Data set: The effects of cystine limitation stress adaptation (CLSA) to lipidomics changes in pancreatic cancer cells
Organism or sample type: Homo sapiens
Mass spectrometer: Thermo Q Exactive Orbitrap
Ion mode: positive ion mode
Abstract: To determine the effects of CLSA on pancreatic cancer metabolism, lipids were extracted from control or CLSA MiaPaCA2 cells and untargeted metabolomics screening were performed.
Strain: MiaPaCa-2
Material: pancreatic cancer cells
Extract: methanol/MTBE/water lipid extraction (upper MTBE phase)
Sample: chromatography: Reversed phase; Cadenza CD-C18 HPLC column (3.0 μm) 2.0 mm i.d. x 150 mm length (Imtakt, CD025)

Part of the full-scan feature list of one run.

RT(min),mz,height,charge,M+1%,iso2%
11.13,819.5168,5.2e6,1,48,-
11.13,167.0335,3.2e6,-,-,-
11.13,209.0808,3.0e6,-,-,-
11.13,840.6339,3.0e6,1,63,-
11.13,191.0702,2.3e6,-,-,-
11.13,391.0369,2.1e6,2,64,-
11.13,534.4514,6.5e5,-,-,-
11.15,882.6816,4.9e6,-,-,-
11.15,391.5274,1.4e6,-,-,-
11.18,508.3998,1.4e6,-,-,-
11.18,506.4204,5.8e5,-,-,-
11.20,868.6647,1.0e6,-,-,-
11.23,420.3320,6.5e5,-,-,-
11.26,144.1746,5.8e6,-,-,-
11.26,302.1961,1.3e6,-,-,-
11.26,316.2481,1.2e6,-,-,-
11.26,460.2905,1.2e6,-,-,-
11.26,272.1491,1.0e6,-,-,-
11.26,171.1016,7.0e5,-,-,-
11.26,298.3104,6.6e5,-,-,-
11.26,153.0909,6.6e5,-,-,-
11.26,342.2636,5.2e5,-,-,-
11.26,184.2059,4.6e5,-,-,-
11.31,323.1892,6.2e5,-,-,-
11.31,471.4518,5.3e5,-,-,-
11.31,227.2482,4.6e5,-,-,-
11.31,286.2011,4.6e5,-,-,-
11.31,190.1073,4.0e5,-,-,-
11.31,292.1390,3.7e5,-,-,-
11.31,201.1121,3.4e5,-,-,-
11.36,370.3315,5.4e5,-,-,-
11.36,231.1226,3.7e5,-,-,-
11.36,398.2536,3.3e5,-,-,-
11.40,416.3733,2.9e6,-,-,-
11.40,295.2631,1.1e6,1,22,-
11.40,429.3687,6.6e5,-,-,-
11.40,385.1831,3.8e5,-,-,-
11.40,318.1547,3.4e5,-,-,-
11.45,312.3259,4.7e6,1,25,-
11.45,413.4464,1.9e6,-,-,-
11.45,399.4308,1.4e6,1,23,-
11.45,385.4153,6.3e5,-,-,-
11.45,428.3006,4.0e5,-,-,-
11.48,371.3996,6.1e5,-,-,-
11.48,255.1590,5.3e5,-,-,-
11.53,358.3314,9.2e5,1,22,-
11.53,442.4254,6.1e5,-,-,-
11.53,400.3786,5.8e5,-,-,-
11.53,290.2323,4.8e5,-,-,-
11.53,414.3939,4.4e5,-,-,-
11.53,239.1277,3.9e5,-,-,-
11.53,522.3636,3.6e5,-,-,-
11.53,286.2376,3.5e5,-,-,-
11.60,484.1636,1.0e6,-,-,-
11.60,380.2791,4.6e5,-,-,-
11.60,437.2576,4.1e5,-,-,-
11.60,442.3161,3.3e5,-,-,-
11.64,344.2430,2.1e6,-,-,-
11.64,386.2536,1.2e6,-,-,-
11.64,356.2429,1.1e6,-,-,-
11.64,480.3170,9.5e5,-,-,-
11.64,486.1609,9.3e5,-,-,-
11.64,518.3327,8.4e5,-,-,-
11.64,448.3271,8.2e5,-,-,-
11.64,403.2886,7.7e5,-,-,-
11.64,366.2485,6.9e5,-,-,-
11.64,462.2700,6.9e5,-,-,-
11.64,564.3377,5.0e5,-,-,-
11.64,270.2062,4.4e5,-,-,-
11.64,472.2905,4.1e5,-,-,-
11.64,516.3530,3.6e5,-,-,-
11.64,606.3842,3.4e5,-,-,-
11.64,319.2309,3.4e5,-,-,-
11.67,367.3357,2.3e6,-,-,-
11.67,422.2750,1.4e6,1,23,-
11.67,276.1805,7.8e5,-,-,-
11.67,386.2900,7.5e5,-,-,-
11.67,488.3217,7.4e5,-,-,-
11.67,464.3870,5.7e5,-,-,-
11.67,477.3251,5.0e5,-,-,-
11.67,452.2853,5.0e5,-,-,-
11.67,466.3012,4.8e5,-,-,-
11.67,165.0911,4.4e5,-,-,-
11.67,400.3058,4.2e5,-,-,-
11.67,195.1380,3.9e5,-,-,-
11.72,338.3415,1.8e6,-,-,-
11.72,522.3276,9.6e5,-,-,-
11.72,439.4622,9.1e5,-,-,-
11.72,490.3012,8.6e5,-,-,-
11.72,272.1855,7.6e5,-,-,-
11.72,194.1177,3.7e5,-,-,-
11.72,197.1172,3.4e5,-,-,-
11.72,502.3012,3.3e5,-,-,-
11.76,338.2840,3.3e6,-,-,-
11.76,364.2692,9.9e5,-,-,-
11.76,432.2592,9.4e5,-,-,-
11.76,430.3164,7.9e5,-,-,-
11.76,550.3586,6.8e5,-,-,-
11.76,538.3582,6.0e5,-,-,-
11.76,320.2430,5.8e5,-,-,-
